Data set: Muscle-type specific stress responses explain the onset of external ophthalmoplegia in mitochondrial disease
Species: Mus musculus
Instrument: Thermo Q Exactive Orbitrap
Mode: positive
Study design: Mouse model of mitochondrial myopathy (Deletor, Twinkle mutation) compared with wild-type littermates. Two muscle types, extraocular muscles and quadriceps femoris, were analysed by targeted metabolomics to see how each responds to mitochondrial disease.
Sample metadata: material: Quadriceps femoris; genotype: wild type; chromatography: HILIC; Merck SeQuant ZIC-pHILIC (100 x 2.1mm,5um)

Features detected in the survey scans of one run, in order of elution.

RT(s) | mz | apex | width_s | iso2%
327 | 286.140 | 3.6e5 | 10 | -
327 | 246.134 | 3.1e5 | 19 | -
327 | 184.118 | 2.9e5 | 10 | -
327 | 91.054 | 2.9e5 | 15 | -
327 | 404.218 | 2.8e5 | 10 | -
327 | 437.103 | 2.7e5 | 14 | -
327 | 188.068 | 2.7e5 | 10 | -
327 | 226.082 | 2.4e5 | 10 | -
327 | 266.016 | 2.4e5 | 23 | -
327 | 124.059 | 2.3e5 | 45 | -
327 | 144.066 | 2.1e5 | 17 | -
327 | 121.078 | 2.1e5 | 12 | -
327 | 332.170 | 1.9e5 | 10 | -
327 | 146.980 | 1.8e5 | 17 | -
327 | 165.859 | 1.6e5 | 13 | -
327 | 114.091 | 1.3e5 | 23 | -
328 | 397.111 | 1.2e6 | 14 | -
328 | 144.081 | 4.2e5 | 15 | -
328 | 107.049 | 3.3e5 | 9 | -
328 | 93.070 | 3.2e5 | 14 | -
328 | 251.077 | 2.0e5 | 12 | -
329 | 104.071 | 2.4e6 | 27 | -
329 | 149.060 | 8.6e5 | 20 | -
329 | 118.065 | 7.8e5 | 14 | -
329 | 207.113 | 4.0e5 | 17 | -
329 | 166.145 | 3.8e5 | 13 | -
329 | 77.038 | 2.5e5 | 9 | -
329 | 166.107 | 2.0e5 | 10 | -
329 | 120.085 | 1.7e5 | 8 | -
329 | 331.988 | 1.3e5 | 13 | -
330 | 166.095 | 1.1e6 | 9 | -
330 | 166.097 | 3.9e5 | 9 | -
330 | 126.066 | 3.2e5 | 14 | -
330 | 261.121 | 3.1e5 | 25 | -
330 | 235.080 | 2.2e5 | 14 | -
330 | 331.209 | 1.6e5 | 12 | -
330 | 95.060 | 1.5e5 | 26 | -
330 | 298.097 | 1.5e5 | 27 | -
331 | 119.070 | 1.3e6 | 6 | -
331 | 166.142 | 4.0e5 | 12 | -
331 | 113.035 | 3.0e5 | 15 | -
331 | 445.223 | 1.9e5 | 11 | -
331 | 248.064 | 1.5e5 | 8 | -
333 | 454.120 | 1.1e6 | 13 | -
333 | 476.102 | 6.1e5 | 13 | -
333 | 446.219 | 5.8e5 | 12 | -
333 | 250.051 | 3.9e5 | 18 | -
333 | 245.077 | 3.6e5 | 14 | -
333 | 395.005 | 3.2e5 | 15 | -
333 | 478.146 | 1.9e5 | 11 | -
334 | 252.125 | 4.9e5 | 20 | -
334 | 301.139 | 3.2e5 | 18 | -
334 | 302.160 | 2.0e5 | 13 | -
335 | 351.041 | 3.5e5 | 15 | -
335 | 276.126 | 2.1e5 | 27 | -
335 | 120.074 | 1.5e5 | 16 | -
336 | 311.023 | 1.6e6 | 16 | -
336 | 71.049 | 8.3e5 | 14 | -
336 | 298.167 | 7.7e5 | 16 | -
336 | 166.081 | 6.5e5 | 8 | -
336 | 144.102 | 5.1e5 | 6 | -
336 | 373.023 | 4.6e5 | 18 | -
336 | 311.169 | 3.4e5 | 16 | -
336 | 329.033 | 3.0e5 | 15 | -
336 | 216.067 | 2.6e5 | 16 | -
336 | 236.073 | 2.1e5 | 14 | -
336 | 157.097 | 1.9e5 | 18 | -
336 | 282.143 | 1.7e5 | 16 | -
336 | 320.207 | 1.5e5 | 16 | -
336 | 326.198 | 1.4e5 | 13 | -
337 | 154.107 | 1.6e6 | 14 | -
337 | 101.060 | 8.5e5 | 18 | -
337 | 457.005 | 2.8e5 | 15 | -
337 | 305.015 | 2.6e5 | 14 | -
337 | 368.106 | 1.8e5 | 13 | -
337 | 89.060 | 1.6e5 | 19 | -
337 | 180.102 | 1.5e5 | 12 | -
338 | 119.070 | 2.5e6 | 14 | -
338 | 302.126 | 6.1e5 | 13 | -
338 | 326.997 | 1.3e5 | 14 | -
340 | 303.122 | 2.6e6 | 13 | -
340 | 281.140 | 1.3e6 | 18 | -
340 | 253.227 | 2.2e5 | 19 | -
340 | 297.170 | 2.1e5 | 13 | -
340 | 257.080 | 1.5e5 | 15 | -
341 | 254.141 | 8.1e5 | 18 | -
341 | 259.096 | 6.8e5 | 15 | -
341 | 160.097 | 6.4e5 | 20 | -
341 | 180.033 | 5.3e5 | 32 | -
341 | 200.237 | 4.5e5 | 12 | -
341 | 237.114 | 4.3e5 | 16 | -
341 | 280.144 | 3.7e5 | 16 | -
341 | 264.095 | 3.4e5 | 26 | -
341 | 139.098 | 2.4e5 | 23 | -
341 | 295.136 | 2.4e5 | 14 | -
341 | 188.128 | 2.2e5 | 18 | -
341 | 253.144 | 2.1e5 | 15 | -
341 | 200.089 | 1.7e5 | 12 | -
341 | 229.249 | 1.6e5 | 7 | -
341 | 263.130 | 1.5e5 | 21 | -
341 | 251.129 | 1.5e5 | 23 | -
341 | 319.096 | 1.5e5 | 14 | -
341 | 258.100 | 1.4e5 | 9 | -
341 | 181.045 | 1.4e5 | 15 | -
343 | 137.046 | 6.9e5 | 5 | -
343 | 98.096 | 1.4e5 | 14 | -
344 | 321.192 | 2.1e5 | 30 | -
345 | 146.081 | 2.2e5 | 35 | -
348 | 187.058 | 6.1e5 | 13 | -
348 | 165.076 | 6.0e5 | 12 | -
348 | 72.081 | 4.3e5 | 15 | -
348 | 69.045 | 3.8e5 | 45 | -
348 | 132.077 | 2.9e5 | 27 | -
348 | 135.003 | 2.5e5 | 26 | -
348 | 178.086 | 1.6e5 | 18 | -
348 | 168.066 | 1.5e5 | 18 | -
349 | 224.128 | 1.6e6 | 55 | -
349 | 239.139 | 1.1e6 | 47 | -
349 | 274.910 | 9.8e5 | 13 | -
349 | 59.061 | 9.7e5 | 38 | -
349 | 184.920 | 5.9e5 | 27 | -
349 | 200.128 | 5.3e5 | 23 | -
349 | 222.113 | 4.5e5 | 51 | -
349 | 250.892 | 4.3e5 | 16 | -
349 | 156.985 | 4.0e5 | 26 | -
349 | 144.982 | 3.5e5 | 45 | -
349 | 310.176 | 3.3e5 | 30 | -
349 | 85.028 | 3.1e5 | 7 | -
349 | 191.085 | 2.8e5 | 9 | -
349 | 340.882 | 2.7e5 | 12 | -
349 | 70.065 | 2.4e5 | 5 | -
349 | 204.108 | 2.4e5 | 8 | -
349 | 243.111 | 2.2e5 | 21 | -
349 | 290.884 | 2.2e5 | 16 | -
349 | 199.157 | 2.2e5 | 6 | -
349 | 262.179 | 2.2e5 | 7 | -
349 | 229.247 | 2.1e5 | 29 | -
349 | 193.134 | 2.0e5 | 7 | -
349 | 198.124 | 1.9e5 | 14 | -
349 | 208.099 | 1.6e5 | 12 | -
349 | 286.077 | 1.6e5 | 28 | -
349 | 228.142 | 1.6e5 | 6 | -
350 | 326.254 | 2.0e5 | 101 | -
350 | 229.136 | 1.4e5 | 6 | -
352 | 123.055 | 2.5e6 | 19 | -
352 | 146.926 | 1.7e5 | 18 | -
352 | 119.090 | 1.7e5 | 59 | -
352 | 112.087 | 1.6e5 | 42 | -
354 | 70.065 | 2.1e5 | 15 | -
355 | 85.028 | 6.2e5 | 5 | -
355 | 131.118 | 1.5e5 | 8 | -
357 | 182.104 | 1.1e6 | 12 | -
357 | 137.088 | 7.1e5 | 13 | -
357 | 329.227 | 6.6e5 | 28 | -
357 | 137.038 | 6.5e5 | 13 | -
357 | 88.076 | 6.4e5 | 17 | -
357 | 137.055 | 5.1e5 | 12 | -
357 | 308.956 | 3.1e5 | 13 | -
357 | 137.035 | 2.9e5 | 13 | -
357 | 160.061 | 1.8e5 | 19 | -
358 | 137.004 | 6.4e5 | 15 | -
358 | 194.118 | 4.7e5 | 44 | -
358 | 72.081 | 3.0e5 | 8 | -
358 | 144.107 | 2.7e5 | 13 | -
358 | 296.063 | 2.3e5 | 12 | -
358 | 95.060 | 2.3e5 | 20 | -
358 | 215.125 | 1.6e5 | 22 | -
358 | 329.005 | 1.6e5 | 17 | -
358 | 216.067 | 1.6e5 | 8 | -
358 | 55.029 | 1.5e5 | 14 | -
359 | 286.974 | 7.6e5 | 10 | -
359 | 250.105 | 7.1e5 | 5 | -
359 | 182.013 | 5.4e5 | 15 | -
359 | 370.956 | 2.4e5 | 10 | -
359 | 472.175 | 2.2e5 | 27 | -
359 | 327.008 | 2.2e5 | 21 | -
359 | 67.029 | 2.0e5 | 17 | -
359 | 283.140 | 1.9e5 | 9 | -
361 | 200.054 | 1.2e6 | 17 | -
361 | 240.109 | 9.8e5 | 10 | -
361 | 364.136 | 6.3e5 | 7 | -
361 | 160.025 | 5.3e5 | 17 | -
361 | 119.035 | 5.2e5 | 13 | -
361 | 348.974 | 5.2e5 | 12 | -
361 | 144.096 | 4.5e5 | 10 | -
361 | 264.992 | 4.3e5 | 15 | -
361 | 178.072 | 4.2e5 | 12 | -
361 | 145.099 | 3.1e5 | 10 | -
361 | 116.107 | 2.7e5 | 19 | -
361 | 204.104 | 2.2e5 | 19 | -
361 | 213.123 | 2.1e5 | 12 | -
361 | 410.975 | 2.0e5 | 10 | -
361 | 232.129 | 1.9e5 | 17 | -
361 | 243.010 | 1.9e5 | 13 | -
361 | 148.097 | 1.7e5 | 15 | -
361 | 174.112 | 1.3e5 | 6 | -
362 | 156.138 | 1.3e6 | 15 | -
362 | 311.040 | 8.1e5 | 13 | -
362 | 265.129 | 6.7e5 | 12 | -
362 | 154.072 | 4.9e5 | 12 | -
362 | 220.950 | 3.3e5 | 16 | -
362 | 222.036 | 3.0e5 | 16 | -
362 | 239.050 | 2.7e5 | 17 | -
362 | 126.055 | 2.2e5 | 33 | -
362 | 201.123 | 2.0e5 | 15 | -
362 | 210.170 | 1.6e5 | 17 | -
362 | 306.264 | 1.5e5 | 21 | -
363 | 137.042 | 2.6e6 | 12 | -
363 | 112.051 | 1.5e6 | 8 | -
363 | 228.098 | 1.4e6 | 8 | -
363 | 229.064 | 1.1e6 | 9 | -
363 | 317.048 | 6.7e5 | 12 | -
363 | 339.030 | 4.1e5 | 10 | -
363 | 130.159 | 2.7e5 | 54 | -
363 | 302.948 | 2.4e5 | 9 | -
363 | 90.091 | 1.6e5 | 16 | -
364 | 204.115 | 2.9e6 | 12 | -
364 | 118.086 | 2.5e6 | 26 | -
364 | 196.984 | 1.2e6 | 14 | -
364 | 85.028 | 9.6e5 | 13 | -
364 | 218.966 | 9.1e5 | 13 | -
364 | 204.107 | 4.9e5 | 7 | -
364 | 221.002 | 4.6e5 | 14 | -
364 | 197.078 | 3.7e5 | 14 | -
364 | 86.096 | 3.1e5 | 10 | -
364 | 60.081 | 1.9e5 | 7 | -
365 | 102.066 | 1.7e6 | 6 | -
365 | 229.167 | 5.1e5 | 14 | -
365 | 372.186 | 4.9e5 | 12 | -
365 | 77.079 | 3.5e5 | 12 | -
365 | 250.080 | 3.3e5 | 16 | -
365 | 309.227 | 2.9e5 | 62 | -
366 | 204.434 | 1.5e5 | 8 | -
368 | 131.045 | 1.2e6 | 7 | -
368 | 207.035 | 9.3e5 | 7 | -
368 | 297.153 | 8.3e5 | 8 | -
368 | 185.053 | 7.6e5 | 7 | -
368 | 88.039 | 7.4e5 | 6 | -
368 | 215.139 | 6.5e5 | 7 | -
368 | 310.132 | 4.9e5 | 6 | -
368 | 275.171 | 4.0e5 | 7 | -
368 | 239.102 | 3.0e5 | 7 | -
368 | 274.140 | 2.7e5 | 7 | -
368 | 291.106 | 2.4e5 | 7 | -
368 | 225.054 | 2.1e5 | 6 | -
368 | 172.133 | 2.1e5 | 7 | -
368 | 292.121 | 2.0e5 | 5 | -
368 | 267.120 | 1.9e5 | 10 | -
368 | 110.021 | 1.9e5 | 6 | -
368 | 70.065 | 1.6e5 | 8 | -
368 | 153.027 | 1.5e5 | 6 | -
369 | 269.124 | 8.5e5 | 8 | -
369 | 229.164 | 4.1e5 | 8 | -
369 | 244.005 | 3.9e5 | 9 | -
369 | 332.114 | 2.6e5 | 5 | -
370 | 148.993 | 1.8e5 | 6 | -
372 | 107.967 | 1.1e6 | 9 | -
372 | 156.138 | 6.4e5 | 8 | -
372 | 161.092 | 6.1e5 | 10 | -
372 | 123.941 | 2.3e5 | 7 | -
372 | 147.959 | 2.1e5 | 7 | -
372 | 197.981 | 1.9e5 | 10 | -
373 | 273.167 | 5.2e5 | 13 | -
373 | 214.090 | 2.0e5 | 8 | -
374 | 268.140 | 9.0e5 | 9 | -
376 | 62.043 | 2.5e6 | 10 | -
376 | 122.069 | 3.6e5 | 19 | -
376 | 204.104 | 2.6e5 | 7 | -
376 | 163.133 | 1.4e5 | 15 | -
377 | 62.037 | 1.8e6 | 16 | -
377 | 144.138 | 8.5e5 | 12 | -
377 | 85.028 | 8.1e5 | 9 | -
377 | 83.022 | 5.2e5 | 9 | -
377 | 78.066 | 1.8e5 | 6 | -
378 | 187.108 | 5.2e5 | 23 | -
378 | 169.070 | 3.2e5 | 7 | -
378 | 331.209 | 2.3e5 | 12 | -
378 | 75.100 | 1.4e5 | 16 | -
379 | 120.102 | 4.8e5 | 20 | -
379 | 132.110 | 3.3e5 | 8 | -
379 | 84.064 | 3.0e5 | 14 | -
379 | 236.164 | 2.8e5 | 10 | -
379 | 103.070 | 1.9e5 | 14 | -
380 | 78.956 | 1.4e6 | 12 | -
381 | 176.066 | 1.7e6 | 12 | -
381 | 133.099 | 7.0e5 | 7 | -
381 | 173.129 | 4.3e5 | 12 | -
383 | 282.030 | 3.2e5 | 12 | -
384 | 129.066 | 4.8e5 | 7 | -
384 | 132.142 | 2.9e5 | 10 | -
386 | 144.138 | 1.1e6 | 10 | -
386 | 145.050 | 9.7e5 | 8 | -
386 | 204.084 | 8.3e5 | 9 | -
386 | 130.050 | 5.6e5 | 10 | -
386 | 232.033 | 5.3e5 | 15 | -
387 | 205.116 | 1.0e6 | 7 | -
387 | 251.185 | 8.5e5 | 49 | -
387 | 74.071 | 7.1e5 | 9 | -
387 | 195.123 | 4.6e5 | 9 | -
388 | 381.085 | 2.7e6 | 17 | -
388 | 204.104 | 2.4e6 | 16 | -
388 | 204.204 | 1.9e6 | 9 | -
388 | 216.058 | 1.3e6 | 22 | -
388 | 204.145 | 1.1e6 | 12 | -
388 | 204.165 | 6.0e5 | 8 | -
388 | 206.076 | 5.7e5 | 12 | -
388 | 191.102 | 5.6e5 | 9 | -
390 | 60.081 | 1.2e6 | 22 | -
390 | 59.072 | 8.4e5 | 19 | -
390 | 490.198 | 6.0e5 | 10 | -
390 | 167.031 | 5.3e5 | 19 | -
390 | 69.045 | 3.0e5 | 19 | -
391 | 403.067 | 7.6e5 | 23 | -
392 | 203.812 | 1.4e6 | 12 | -
392 | 60.080 | 5.2e5 | 15 | -
393 | 102.091 | 1.6e6 | 17 | -
393 | 58.064 | 1.5e6 | 7 | -
393 | 81.045 | 8.7e5 | 37 | -
393 | 227.109 | 8.2e5 | 14 | -
393 | 85.027 | 5.4e5 | 19 | -
394 | 204.356 | 8.7e5 | 14 | -
397 | 204.141 | 2.6e6 | 16 | -
397 | 204.434 | 1.3e6 | 20 | -
397 | 203.890 | 1.0e6 | 21 | -
397 | 84.081 | 4.2e5 | 15 | -
398 | 145.050 | 1.6e6 | 13 | -
399 | 204.204 | 1.8e6 | 12 | -
399 | 204.150 | 1.7e6 | 16 | -
399 | 204.097 | 1.3e6 | 24 | -
399 | 204.159 | 9.0e5 | 20 | -
399 | 242.079 | 8.6e5 | 20 | -
399 | 250.892 | 4.7e5 | 13 | -
400 | 203.814 | 1.1e6 | 10 | -
400 | 105.042 | 4.6e5 | 26 | -
401 | 145.105 | 3.0e5 | 14 | -
404 | 184.920 | 8.7e5 | 30 | -
404 | 328.160 | 5.6e5 | 14 | -
404 | 146.926 | 4.0e5 | 15 | -
405 | 186.113 | 9.0e5 | 12 | -
405 | 158.154 | 2.6e5 | 8 | -
406 | 136.097 | 1.4e6 | 13 | -
406 | 167.043 | 6.6e5 | 13 | -
406 | 141.066 | 6.2e5 | 6 | -
407 | 215.043 | 2.5e6 | 10 | -
407 | 84.044 | 1.4e6 | 9 | -
408 | 308.182 | 6.7e5 | 12 | -
408 | 276.156 | 5.1e5 | 8 | -
408 | 237.025 | 4.4e5 | 9 | -
409 | 321.202 | 1.3e6 | 14 | -
409 | 118.103 | 3.7e5 | 7 | -
410 | 216.058 | 7.9e5 | 14 | -
410 | 321.153 | 5.9e5 | 15 | -
410 | 221.051 | 4.8e5 | 8 | -
410 | 229.166 | 4.7e5 | 10 | -
410 | 189.087 | 4.6e5 | 10 | -
410 | 202.119 | 4.1e5 | 15 | -
410 | 60.045 | 3.4e5 | 12 | -
410 | 384.295 | 2.6e5 | 19 | -
412 | 64.016 | 2.8e6 | 19 | -
412 | 118.122 | 1.2e6 | 7 | -
412 | 230.152 | 7.7e5 | 38 | -
412 | 416.250 | 4.0e5 | 7 | -
413 | 262.006 | 3.0e5 | 9 | -
413 | 69.070 | 2.2e5 | 10 | -
414 | 222.020 | 5.8e5 | 12 | -
414 | 163.133 | 3.4e5 | 9 | -
415 | 150.089 | 2.4e6 | 5 | -
415 | 257.147 | 2.3e6 | 9 | -
415 | 184.064 | 1.6e6 | 15 | -
415 | 180.061 | 1.5e6 | 10 | -
415 | 196.035 | 1.2e6 | 8 | -
415 | 191.150 | 1.1e6 | 6 | -
415 | 273.121 | 8.9e5 | 9 | -
415 | 176.066 | 7.6e5 | 10 | -
415 | 232.032 | 7.6e5 | 10 | -
415 | 162.900 | 7.5e5 | 14 | -
415 | 222.149 | 6.9e5 | 8 | -
415 | 176.139 | 6.8e5 | 8 | -
415 | 192.024 | 6.5e5 | 9 | -
415 | 231.161 | 6.0e5 | 10 | -
415 | 246.033 | 4.5e5 | 9 | -
415 | 207.998 | 4.4e5 | 9 | -
415 | 291.264 | 3.6e5 | 9 | -
416 | 78.956 | 2.8e6 | 52 | -
416 | 82.053 | 2.1e6 | 88 | -
416 | 62.982 | 1.5e6 | 7 | -
416 | 229.143 | 6.4e5 | 13 | -
416 | 112.051 | 5.8e5 | 13 | -
416 | 138.066 | 3.9e5 | 45 | -
416 | 229.064 | 2.6e5 | 9 | -
417 | 122.946 | 4.1e5 | 31 | -
417 | 133.099 | 2.4e5 | 12 | -
417 | 162.076 | 1.9e5 | 9 | -
419 | 118.093 | 1.7e6 | 16 | -
419 | 242.158 | 5.8e5 | 41 | -
419 | 70.065 | 2.4e5 | 23 | -
420 | 118.053 | 1.1e6 | 9 | -
420 | 102.128 | 3.9e5 | 23 | -
420 | 170.970 | 3.5e5 | 13 | -
420 | 166.107 | 3.2e5 | 19 | -
